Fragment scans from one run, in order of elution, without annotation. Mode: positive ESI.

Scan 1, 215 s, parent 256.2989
(256.2988,100)
(239.1413,16)
(214.1530,4)
(214.0723,2)
(197.0907,2)
(172.9878,6)
(163.0747,21)
(155.0453,1)
(149.9735,4)
(133.1019,1)
(127.0876,10)
(127.0503,1)
(113.9554,3)
(105.0316,3)
(102.0899,2)
(101.1089,2)
(88.0757,1)
(84.0840,1)
(71.0882,4)
(59.0720,2)
(57.0721,5)

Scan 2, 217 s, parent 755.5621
(755.5607,37)
(738.5269,29)
(576.4942,10)
(576.4134,7)
(576.3612,5)
(576.3322,20)
(559.4660,9)
(531.2701,31)
(498.2860,40)
(480.2767,100)
(475.3050,3)
(462.2660,25)
(415.2953,5)
(413.2733,3)
(411.1783,4)
(397.1997,6)
(365.1382,6)
(355.2622,6)
(337.2505,9)
(319.2447,3)
(126.0221,8)

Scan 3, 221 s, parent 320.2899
(320.2911,100)
(261.1302,4)
(261.1112,12)
(237.1030,4)
(237.0845,3)
(236.0891,1)
(235.1251,1)
(233.9687,2)
(218.0728,2)
(195.0522,6)
(195.0158,6)
(191.1934,3)
(177.0642,1)
(177.0419,4)
(177.0091,1)
(177.0032,5)
(159.0172,2)
(155.0972,1)
(116.9849,1)

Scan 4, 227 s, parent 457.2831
(457.2833,18)
(436.3402,100)
(419.3613,3)
(415.2943,17)
(413.2650,52)
(401.2212,14)
(397.2854,8)
(391.2823,74)
(341.2363,9)
(289.1021,6)
(279.1571,7)
(198.9877,3)
(173.0408,3)
(167.0349,13)
(149.0225,43)

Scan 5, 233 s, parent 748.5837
(748.5790,22)
(566.4166,12)
(413.2647,100)
(358.3080,12)
(184.0715,2)

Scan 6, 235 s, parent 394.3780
(394.3803,23)
(381.3824,41)
(381.3467,3)
(381.2965,31)
(377.3211,3)
(374.2855,4)
(359.2887,2)
(336.3269,18)
(321.0669,2)
(319.2971,7)
(268.9333,3)
(195.1184,13)
(169.0372,3)
(167.0367,4)
(152.0279,8)
(151.0267,24)
(150.0261,19)
(149.0234,14)
(127.0836,2)
(122.0384,2)
(59.0625,100)

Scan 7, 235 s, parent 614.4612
(614.4597,100)
(612.5202,2)
(564.4797,6)
(564.4357,96)
(564.3874,5)
(564.3528,2)
(564.3242,2)
(415.2296,8)
(394.3376,2)
(184.0712,3)
(177.0899,66)
(133.0633,9)

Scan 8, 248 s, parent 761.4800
(761.4825,100)
(744.4573,9)
(701.4012,2)
(688.3934,3)
(436.3406,2)
(326.3409,22)
(256.2622,2)
(219.1735,96)
(203.1414,2)
(184.0724,4)
(179.1066,5)

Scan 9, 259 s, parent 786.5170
(786.5130,82)
(766.4169,100)
(750.4440,2)
(184.0725,10)
(59.0625,7)

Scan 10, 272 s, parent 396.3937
(396.3934,17)
(362.3288,19)
(344.3500,43)
(338.3410,18)
(327.0763,4)
(321.3173,5)
(101.0598,2)
(59.0627,100)

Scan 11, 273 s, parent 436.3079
(436.3091,100)
(419.3199,2)
(419.3074,2)
(412.3092,8)
(396.3952,16)
(396.2622,4)
(394.2986,61)
(392.2825,8)
(391.2826,56)
(376.2862,6)
(374.2665,1)
(362.3319,3)
(344.3519,16)
(338.3410,17)
(279.1595,10)
(261.1501,5)
(167.0337,13)
(149.0226,69)
(121.0274,2)
(113.1323,2)
(71.0873,4)
(57.0712,2)

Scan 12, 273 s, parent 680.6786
(680.6830,28)
(663.4601,3)
(621.3015,3)
(496.3778,3)
(496.3600,4)
(454.3566,5)
(454.3229,2)
(436.4058,5)
(436.3398,27)
(436.3095,50)
(412.3035,7)
(396.4033,6)
(394.3294,4)
(394.2973,39)
(392.2840,6)
(391.2835,26)
(344.3549,7)
(343.3483,100)
(343.1292,3)
(342.0934,2)
(341.3578,4)
(340.3433,4)
(338.3516,4)
(167.0314,3)
(149.0229,13)
(59.0632,3)

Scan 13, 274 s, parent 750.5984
(750.5972,14)
(697.6564,7)
(413.2655,100)
(360.3229,75)

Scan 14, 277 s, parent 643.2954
(643.2900,100)
(641.2285,1)
(626.4096,19)
(625.4100,1)
(506.3531,1)
(492.3352,1)
(120.0884,1)
(119.0850,3)

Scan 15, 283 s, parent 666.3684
(666.3671,100)
(621.3100,97)
(565.2473,8)
(509.1841,15)
(453.1212,5)
(433.1530,3)
(335.1758,2)
(279.1142,3)
(271.2047,2)
(223.0512,3)

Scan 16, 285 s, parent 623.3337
(567.2532,85)
(566.2484,24)
(565.2458,47)
(511.1902,100)
(510.1867,55)
(509.1833,52)
(455.1276,22)
(454.1244,20)
(453.1234,19)
(435.1581,3)
(434.1564,5)
(399.0665,4)
(397.0598,5)
(337.1827,10)
(336.1801,12)
(335.1763,10)
(281.1203,7)
(280.1182,13)
(279.1131,16)
(273.2110,6)
(272.2081,10)
(271.2045,8)
(241.0608,4)
(225.0562,5)
(224.0542,11)
(223.0511,23)
(216.1460,3)
(215.1429,4)

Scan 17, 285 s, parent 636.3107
(623.3144,100)
(622.3146,3)
(567.2543,19)
(566.2543,3)
(565.2405,2)
(511.1869,39)
(510.1878,17)
(509.1878,4)
(455.1286,12)
(454.1281,9)
(453.1219,3)
(435.1566,2)
(434.1570,3)
(399.0676,3)
(337.1796,2)
(336.1787,3)
(335.1777,2)
(281.1191,2)
(280.1144,3)
(279.1151,4)
(273.2125,2)
(271.2040,3)
(241.0616,2)
(225.0554,2)
(224.0554,5)
(223.0502,8)

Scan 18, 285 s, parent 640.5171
(623.3137,100)
(622.3123,4)
(567.2537,24)
(566.2499,6)
(511.1910,25)
(510.1880,13)
(455.1274,5)
(454.1258,4)
(337.1826,3)
(336.1803,3)
(335.1764,2)
(280.1175,2)
(279.1139,2)
(223.0516,2)

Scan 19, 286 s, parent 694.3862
(680.3654,100)
(643.2899,82)
(621.3075,28)
(579.5319,11)
(565.2463,5)
(509.1854,6)
(74.0971,5)

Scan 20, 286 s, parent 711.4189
(711.4214,100)
(694.5801,2)
(694.5398,4)
(694.5225,2)
(694.3958,82)
(680.3671,51)
(643.2880,45)
(623.3139,2)
(621.3067,30)
(579.5309,21)
(565.2396,2)
(509.1783,6)
(453.1220,3)
(89.1171,7)
(88.1124,13)

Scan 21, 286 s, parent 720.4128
(720.4113,100)
(711.4213,37)
(711.3631,2)
(710.4225,2)
(696.2687,1)
(694.5674,1)
(694.5456,1)
(694.3963,9)
(680.3774,6)
(643.3055,1)
(643.2845,5)
(622.3182,2)
(621.3075,13)
(579.5280,2)
(565.2362,1)
(509.1793,1)
(100.1115,6)

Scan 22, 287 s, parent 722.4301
(722.4260,100)
(720.4117,6)
(720.2784,2)
(621.3079,54)
(565.2455,3)
(509.1836,4)
(102.1281,19)

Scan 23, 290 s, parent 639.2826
(623.9422,3)
(622.3122,100)
(621.3111,9)
(620.3223,2)
(566.2512,33)
(565.2481,7)
(510.1889,34)
(509.1857,16)
(454.1272,9)
(453.1232,6)
(336.1813,6)
(335.1778,5)
(280.1183,4)
(279.1149,5)
(272.2094,3)
(271.2060,3)
(224.0554,2)
(223.0523,5)

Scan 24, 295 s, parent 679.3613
(679.3621,100)
(666.3657,39)
(621.3079,31)
(565.2468,3)
(509.1821,3)
(433.1548,1)
(59.0627,14)

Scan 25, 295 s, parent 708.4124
(708.4131,100)
(679.3618,47)
(666.3694,5)
(621.3071,3)
(88.1128,22)

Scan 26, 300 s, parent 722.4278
(722.4301,100)
(705.4778,2)
(677.3807,1)
(662.4876,3)
(662.2321,1)
(621.3100,10)
(617.1769,3)
(458.4196,59)
(458.2534,1)
(325.3084,10)
(174.1491,2)
(102.1277,13)

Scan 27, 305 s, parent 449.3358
(449.3376,55)
(445.3983,7)
(445.3654,56)
(445.3190,6)
(445.2696,2)
(441.3002,7)
(427.3544,3)
(426.3742,4)
(417.3727,6)
(413.2674,14)
(399.3634,2)
(307.3008,6)
(301.1382,2)
(289.2914,9)
(221.1154,2)
(163.1497,2)
(139.0752,3)
(59.0623,100)

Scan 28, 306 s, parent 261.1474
(218.0679,35)
(196.0615,84)
(196.0556,50)
(195.0521,61)
(178.0517,64)
(177.0442,32)
(159.0217,15)
(158.0138,100)
(140.0133,14)
(139.9974,28)
(135.9936,56)
(134.9931,28)
(116.9991,43)
(116.9881,82)
(99.9773,36)
(98.9751,95)

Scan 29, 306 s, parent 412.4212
(412.4213,22)
(395.3966,8)
(395.3859,36)
(395.2610,72)
(377.4022,32)
(367.3797,32)
(367.2675,8)
(261.1032,35)
(251.0008,7)
(203.1268,6)
(196.0546,6)
(175.1460,8)
(175.1331,20)
(123.1186,5)
(100.1160,8)
(87.0464,9)
(59.0622,100)
(59.0498,14)

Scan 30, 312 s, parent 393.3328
(393.3318,100)
(369.1597,2)
(353.3592,47)
(353.2516,3)
(353.2220,4)
(348.3252,3)
(281.1625,7)
(280.1795,3)
(280.1721,2)
(280.1602,2)
(279.0997,10)
(270.1317,2)
(244.9342,2)
(219.0922,3)
(219.0542,4)
(195.0175,2)
(193.0745,3)
(177.0408,2)
(169.0372,6)
(168.0366,7)
(167.0351,8)
(151.0281,46)
(150.0256,69)
(149.0223,83)
(122.0272,4)
(121.0265,4)
(71.0851,4)
(57.0722,3)

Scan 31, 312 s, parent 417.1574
(417.1589,100)
(393.3819,3)
(393.3307,90)
(393.2916,42)
(393.2454,19)
(393.1790,4)
(361.0943,8)
(353.3566,15)
(348.3209,4)
(335.1752,5)
(281.1702,3)
(279.1068,3)
(271.2138,6)
(271.1987,2)
(243.1712,3)
(228.9993,10)
(223.0507,7)
(215.1447,4)
(210.0852,4)
(169.0404,12)
(167.0307,3)
(161.1410,4)
(159.0761,3)
(151.0267,8)
(150.0268,24)
(149.0231,26)
(147.1137,4)
(57.0741,3)

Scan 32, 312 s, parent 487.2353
(487.2360,34)
(417.3665,3)
(417.2495,3)
(417.1586,100)
(393.3524,2)
(393.3276,10)
(361.0931,7)
(305.0468,2)
(305.0279,3)
(229.0043,6)
(215.1396,2)
(165.0295,10)
(147.1147,5)
(147.0185,6)

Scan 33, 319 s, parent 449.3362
(449.3410,38)
(352.3569,100)
(352.2695,5)
(352.2292,3)
(156.1377,3)
(59.0827,3)
(59.0623,68)

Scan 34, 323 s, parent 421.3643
(421.3637,100)
(391.2815,28)
(293.0215,3)
(279.1583,8)
(209.0800,3)
(191.0691,3)
(167.0330,8)
(149.0228,79)
(121.0285,2)

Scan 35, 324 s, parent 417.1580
(417.1613,19)
(366.3722,100)
(362.3340,6)
(349.3474,17)
(335.1808,2)
(331.3331,7)
(279.1159,3)
(279.0971,3)
(271.2088,3)
(241.1142,2)
(223.0508,3)
(147.1149,4)
(135.1205,3)

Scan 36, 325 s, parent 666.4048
(649.3280,2)
(643.3262,38)
(621.3434,100)
(415.1789,5)

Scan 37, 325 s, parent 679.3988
(679.3962,24)
(670.4647,34)
(666.3950,2)
(666.3646,2)
(653.4385,100)
(643.3306,3)
(621.3413,15)
(519.3604,2)
(385.2921,3)
(340.3581,6)
(119.0855,3)
(59.0623,4)

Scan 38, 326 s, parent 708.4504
(708.4452,43)
(698.4949,100)
(679.3846,13)
(670.4644,7)
(653.4385,53)
(621.3452,8)
(533.3497,3)
(519.3665,5)
(385.2932,3)
(119.0854,2)
(88.1131,9)

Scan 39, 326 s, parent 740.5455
(740.5421,100)
(711.4908,69)
(708.4416,10)
(708.4009,2)
(698.4928,15)
(653.4365,7)
(621.3448,2)
(88.1126,12)

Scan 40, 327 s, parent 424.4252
(411.4358,37)
(411.4229,7)
(411.2732,7)
(388.3540,100)
(352.3685,11)
(352.3539,5)
(239.1543,13)
(59.0628,63)

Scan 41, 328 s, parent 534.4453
(534.4498,10)
(505.4541,2)
(505.4315,4)
(505.3930,4)
(469.3633,100)
(88.1132,16)

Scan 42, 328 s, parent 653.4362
(597.3324,4)
(534.4794,8)
(534.4437,6)
(505.3982,11)
(505.3126,4)
(470.3702,4)
(469.3635,100)
(469.3244,10)
(457.1372,4)
(119.0863,22)

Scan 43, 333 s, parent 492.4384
(492.4369,100)
(490.8474,3)
(475.2952,26)
(447.3443,62)
(429.3709,99)
(419.2357,11)
(391.2843,2)
(363.1710,19)
(307.1888,5)
(307.1069,11)
(289.1800,7)
(270.3146,99)
(251.0440,7)
(191.1077,2)
(167.0352,2)
(165.0906,10)
(149.0227,16)
(141.1617,3)
(102.1276,47)
(85.1019,4)
(71.0868,3)

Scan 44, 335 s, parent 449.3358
(449.3347,80)
(447.3904,4)
(447.3462,81)
(447.2934,4)
(444.3313,9)
(444.2718,4)
(429.3719,15)
(427.4114,5)
(427.3786,16)
(315.2535,2)
(307.1910,3)
(289.1801,17)
(261.1130,2)
(203.1288,11)
(167.0361,9)
(150.0255,4)
(149.0225,45)
(59.0625,100)

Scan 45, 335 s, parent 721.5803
(721.5805,65)
(711.5344,100)
(652.4669,38)
(616.1758,6)
(613.5173,7)
(528.4737,24)
(488.4925,2)
(449.3589,3)
(449.3352,4)
(327.2907,2)
(184.0722,33)
(146.9787,2)

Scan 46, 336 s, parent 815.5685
(815.5672,29)
(786.5970,64)
(780.5491,100)
(776.5258,6)
(721.5682,11)
(711.5372,6)
(362.1691,2)
(233.1902,6)
(219.1740,22)
(184.0739,14)

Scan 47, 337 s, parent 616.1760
(616.1714,79)
(599.4196,8)
(557.1566,8)
(469.3847,22)
(469.3618,40)
(469.3465,12)
(469.3246,100)
(413.2640,62)
(350.3407,13)
(301.1441,7)
(177.1235,3)
(175.1315,2)

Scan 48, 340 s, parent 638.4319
(638.4277,100)
(621.3044,59)
(569.2476,2)
(565.2433,9)
(551.3240,26)
(551.2111,2)
(509.1785,15)
(495.2617,15)
(453.1133,2)
(439.1992,22)
(383.3288,8)
(383.1399,12)
(335.1761,3)
(327.0769,8)
(279.1133,1)
(271.2042,3)
(223.0499,3)
(88.1128,29)

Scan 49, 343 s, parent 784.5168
(728.4537,2)
(609.3781,18)
(551.3270,8)
(495.2657,3)
(439.2026,3)
(219.1728,100)
(203.1415,3)
(184.0717,18)

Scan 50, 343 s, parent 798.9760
(784.6481,2)
(784.5755,100)
(784.5231,20)
(783.5771,2)
(609.3732,4)
(392.2886,14)
(391.2822,61)
(279.1585,8)
(261.1469,3)
(219.1731,54)
(184.0717,17)
(167.0342,5)
(149.0219,20)

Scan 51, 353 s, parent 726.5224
(724.2263,3)
(717.5892,56)
(699.5737,5)
(698.4886,3)
(681.4700,6)
(667.4833,100)
(666.4864,17)
(627.5355,17)
(547.3994,6)
(543.4935,65)
(542.4908,11)
(529.3839,3)
(413.3227,4)
(184.0724,22)
(146.9825,3)

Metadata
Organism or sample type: Mus musculus
Sample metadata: treatment: maternal control diet, no BPA; material: plasma; time: 10 months
Study: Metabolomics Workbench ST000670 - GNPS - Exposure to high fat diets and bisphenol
